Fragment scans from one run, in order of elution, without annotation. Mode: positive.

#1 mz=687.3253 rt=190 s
{"masses": [127.086, 141.102, 157.095, 169.098, 175.118, 185.094, 202.118, 238.120, 256.133, 259.103, 281.123, 299.131, 325.148, 356.159, 370.171, 427.192, 474.237, 519.258, 576.281, 593.303, 643.290, 651.804, 652.308, 664.341, 665.342, 678.813, 679.318, 687.328], "heights": [103, 608, 112, 570, 261, 240, 113, 200, 190, 108, 156, 112, 108, 191, 122, 205, 153, 136, 183, 386, 140, 214, 144, 1000, 246, 307, 170, 976]}

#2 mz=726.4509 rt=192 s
{"masses": [169.098, 183.151, 185.130, 186.079, 212.104, 226.122, 242.189, 254.184, 260.199, 282.182, 283.143, 299.170, 396.224, 428.287, 429.294, 450.245, 467.257, 525.304, 542.321, 554.217, 580.349, 613.361, 624.341, 726.453], "heights": [161, 41, 49, 39, 55, 39, 40, 57, 74, 75, 77, 49, 55, 372, 90, 54, 101, 40, 43, 43, 37, 61, 38, 1000]}

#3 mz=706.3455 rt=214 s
{"masses": [86.097, 127.086, 141.102, 155.081, 157.099, 171.113, 175.120, 183.115, 201.124, 281.127, 284.123, 299.134, 303.129, 356.156, 357.156, 474.230, 474.735, 536.278, 537.286, 556.272, 574.283, 593.302, 594.307, 643.294, 651.807, 652.309, 664.343, 665.343], "heights": [241, 140, 147, 196, 132, 140, 223, 161, 238, 144, 193, 286, 164, 204, 132, 339, 260, 380, 129, 157, 179, 761, 234, 264, 482, 279, 1000, 284]}

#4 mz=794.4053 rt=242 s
{"masses": [186.088, 257.126, 279.173, 285.120, 303.129, 328.162, 346.170, 356.157, 374.168, 375.169, 400.183, 410.165, 417.212, 427.194, 428.181, 445.205, 446.206, 471.221, 480.219, 481.204, 498.229, 499.218, 516.242, 517.244, 646.288, 663.305, 664.310, 794.404], "heights": [362, 512, 241, 293, 513, 415, 207, 205, 942, 212, 366, 196, 228, 427, 348, 905, 226, 263, 254, 267, 505, 332, 1000, 264, 203, 586, 190, 462]}

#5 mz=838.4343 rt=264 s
{"masses": [185.129, 229.119, 233.129, 234.132, 249.160, 261.124, 262.127, 281.113, 282.183, 332.160, 346.216, 374.208, 375.211, 392.181, 394.198, 417.250, 445.244, 489.234, 490.239, 530.335, 558.328, 559.334, 654.313, 655.317, 656.320, 673.358, 725.349, 838.434], "heights": [58, 79, 453, 74, 55, 692, 109, 63, 117, 69, 53, 387, 103, 69, 98, 103, 170, 396, 122, 60, 170, 61, 1000, 398, 103, 50, 59, 209]}

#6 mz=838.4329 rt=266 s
{"masses": [136.074, 166.086, 229.118, 233.129, 234.134, 249.162, 261.124, 262.127, 281.117, 282.183, 332.161, 374.210, 375.211, 392.186, 394.202, 417.253, 418.250, 445.246, 489.234, 490.238, 530.334, 557.263, 558.331, 654.311, 655.316, 656.314, 673.349, 838.437], "heights": [100, 76, 141, 511, 75, 73, 644, 138, 75, 65, 88, 479, 103, 93, 121, 120, 67, 149, 408, 156, 97, 72, 199, 1000, 284, 64, 99, 240]}

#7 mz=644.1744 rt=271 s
{"masses": [120.082, 183.999, 185.012, 186.020, 209.100, 252.070, 320.130, 321.134, 322.129, 352.096, 386.094, 395.143, 427.117, 439.271, 481.141, 483.154, 515.133, 516.134, 517.143, 541.154, 556.152, 557.160, 602.164, 603.165, 644.175], "heights": [60, 53, 66, 63, 45, 58, 483, 75, 60, 48, 47, 33, 57, 31, 64, 163, 204, 104, 43, 35, 86, 35, 42, 77, 1000]}

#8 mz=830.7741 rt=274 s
{"masses": [86.097, 157.098, 185.095, 187.144, 201.123, 215.140, 217.133, 219.081, 232.140, 245.129, 282.182, 328.226, 358.214, 397.250, 427.233, 441.214, 445.243, 458.233, 459.246, 496.314, 545.271, 546.271, 616.305, 617.306, 645.827, 646.325, 715.370, 716.372], "heights": [133, 122, 111, 817, 218, 649, 326, 109, 253, 456, 114, 207, 133, 129, 263, 140, 150, 536, 141, 115, 741, 185, 1000, 237, 125, 113, 651, 333]}

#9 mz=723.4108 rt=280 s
{"masses": [86.096, 120.082, 176.110, 185.164, 187.145, 213.160, 215.138, 221.128, 227.177, 231.114, 232.116, 247.144, 249.125, 311.082, 328.223, 344.196, 345.203, 348.193, 362.209, 363.209, 447.300, 448.300, 457.284, 461.279, 475.294, 476.300, 556.350, 574.361], "heights": [188, 185, 70, 199, 71, 199, 96, 115, 170, 569, 127, 70, 468, 212, 118, 1000, 173, 81, 588, 137, 166, 69, 73, 97, 421, 106, 79, 158]}

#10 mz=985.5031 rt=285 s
{"masses": [233.129, 261.124, 262.127, 282.181, 313.156, 332.162, 374.208, 375.211, 376.186, 392.181, 417.252, 445.246, 489.234, 490.238, 530.333, 558.329, 559.330, 560.274, 608.310, 636.303, 637.305, 673.359, 801.382, 802.384, 803.388, 820.423, 821.427, 985.501], "heights": [395, 609, 90, 120, 117, 91, 412, 90, 76, 79, 123, 252, 860, 236, 81, 207, 73, 89, 109, 212, 81, 124, 1000, 496, 133, 233, 83, 566]}

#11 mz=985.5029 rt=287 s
{"masses": [229.123, 233.127, 261.124, 262.129, 282.180, 374.210, 375.205, 392.184, 417.250, 433.093, 445.246, 489.235, 490.232, 506.258, 513.011, 515.018, 558.329, 608.306, 636.307, 673.352, 783.386, 801.380, 802.383, 803.389, 820.423, 821.430, 872.426, 985.500], "heights": [131, 398, 737, 85, 210, 448, 110, 127, 147, 212, 236, 891, 318, 118, 99, 267, 230, 101, 322, 157, 83, 1000, 434, 199, 205, 119, 103, 512]}

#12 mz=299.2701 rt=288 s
{"masses": [81.070, 84.081, 95.087, 109.101, 119.086, 123.116, 168.174, 194.193, 212.200, 299.270], "heights": [71, 33, 83, 50, 38, 32, 41, 96, 110, 1000]}

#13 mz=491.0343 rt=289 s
{"masses": [128.070, 129.075, 149.023, 183.116, 189.168, 228.977, 229.123, 231.138, 251.105, 253.120, 254.127, 269.118, 271.133, 488.338], "heights": [259, 55, 147, 57, 53, 52, 63, 92, 46, 1000, 118, 97, 123, 46]}

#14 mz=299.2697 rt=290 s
{"masses": [79.055, 81.070, 95.085, 105.069, 109.101, 133.103, 137.094, 147.116, 168.175, 194.191, 212.201, 299.270], "heights": [43, 113, 142, 65, 48, 74, 44, 42, 72, 108, 161, 1000]}

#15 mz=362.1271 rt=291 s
{"masses": [109.099, 123.046, 123.081, 138.057, 179.107, 180.108, 191.107, 195.103, 220.132, 284.095, 302.106, 303.108, 304.105, 344.114], "heights": [74, 57, 48, 44, 276, 46, 88, 151, 57, 47, 1000, 108, 58, 54]}

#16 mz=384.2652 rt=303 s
{"masses": [107.087, 131.084, 133.100, 147.116, 159.118, 161.134, 165.022, 169.103, 182.049, 183.052, 184.046, 194.050, 197.135, 250.113, 251.114, 252.110, 369.234], "heights": [39, 40, 42, 41, 47, 35, 45, 35, 1000, 92, 71, 291, 72, 487, 109, 35, 33]}

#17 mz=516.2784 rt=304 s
{"masses": [103.040, 126.021, 140.038, 162.113, 163.117, 201.165, 208.064, 313.160, 337.253, 339.267, 355.169, 457.201, 462.265, 478.299], "heights": [32, 42, 187, 1000, 82, 35, 45, 53, 35, 33, 47, 107, 48, 79]}

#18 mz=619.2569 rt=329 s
{"masses": [287.947, 289.944, 331.954, 333.949, 351.960, 353.958, 373.967, 393.971, 413.977, 415.971, 423.322, 424.327, 441.334, 442.338, 443.340, 455.989, 457.983, 475.993, 477.989, 540.006, 541.006, 558.017], "heights": [36, 55, 88, 40, 78, 31, 41, 163, 105, 108, 121, 71, 1000, 274, 44, 208, 55, 187, 301, 825, 65, 252]}

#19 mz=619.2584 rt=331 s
{"masses": [269.936, 287.945, 289.944, 290.009, 291.942, 292.927, 329.956, 331.953, 333.947, 351.959, 353.956, 373.964, 393.975, 395.968, 413.976, 415.973, 423.323, 424.328, 441.334, 442.338, 443.341, 455.988, 457.982, 475.994, 477.991, 540.006, 541.009, 558.016], "heights": [40, 48, 39, 31, 35, 50, 39, 99, 45, 95, 47, 39, 164, 54, 139, 108, 121, 41, 1000, 290, 35, 179, 51, 196, 359, 929, 80, 253]}

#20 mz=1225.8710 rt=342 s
{"masses": [355.264, 356.268, 373.274, 374.277, 375.281, 391.286, 799.571, 817.582, 818.586], "heights": [560, 119, 1000, 269, 31, 68, 60, 170, 87]}

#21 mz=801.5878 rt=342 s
{"masses": [337.253, 355.264, 356.268, 357.275, 373.274, 374.278], "heights": [50, 1000, 284, 60, 431, 101]}

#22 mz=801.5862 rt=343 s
{"masses": [337.254, 353.246, 355.264, 356.266, 357.278, 358.281, 371.259, 373.275, 374.277], "heights": [103, 37, 1000, 243, 162, 58, 43, 362, 110]}

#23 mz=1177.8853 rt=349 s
{"masses": [339.269, 357.279, 358.283, 359.286, 375.290], "heights": [49, 1000, 268, 36, 102]}

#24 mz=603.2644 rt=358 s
{"masses": [180.101, 194.120, 282.276, 317.186, 367.339, 389.320, 390.327, 407.329, 408.332, 409.334, 425.340, 426.342, 477.222, 487.284, 488.290, 505.290], "heights": [43, 42, 48, 39, 44, 62, 43, 1000, 333, 31, 131, 38, 32, 85, 41, 49]}

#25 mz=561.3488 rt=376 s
{"masses": [130.050, 137.132, 142.939, 144.941, 148.005, 164.921, 193.020, 201.167, 265.043, 266.047, 267.057, 311.136, 526.296, 527.308, 544.296, 559.261, 561.350], "heights": [15, 11, 52, 12, 35, 127, 38, 13, 101, 15, 27, 13, 71, 17, 17, 11, 1000]}

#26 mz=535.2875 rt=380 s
{"masses": [142.938, 441.339, 449.254, 457.328, 459.339, 533.203, 533.281, 535.286], "heights": [55, 54, 43, 43, 130, 46, 51, 1000]}

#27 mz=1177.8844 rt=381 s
{"masses": [339.269, 357.279, 358.283, 359.286, 375.290, 376.293], "heights": [34, 1000, 265, 34, 119, 31]}

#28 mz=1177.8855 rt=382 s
{"masses": [339.269, 357.279, 358.283, 359.286, 375.290], "heights": [33, 1000, 259, 34, 110]}

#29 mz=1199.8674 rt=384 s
{"masses": [415.282, 416.286, 417.289, 433.293, 434.295, 807.573], "heights": [1000, 260, 37, 239, 62, 44]}

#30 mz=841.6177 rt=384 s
{"masses": [141.091, 253.197, 255.212, 256.214, 271.206, 273.222, 357.279, 395.296, 396.299, 397.302, 404.283, 413.306, 414.309, 415.315, 432.277], "heights": [130, 126, 245, 36, 90, 110, 124, 1000, 276, 71, 31, 651, 184, 41, 42]}

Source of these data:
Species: Kyphosus
Instrument: maXis
Run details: gut section: midgut 3; extract: 50% MeOH/H2O; material: gut digesta; method: polar C18, ESI positive, DDA, maXis HD
Dataset: Fishgut Samples from Kona June 2019
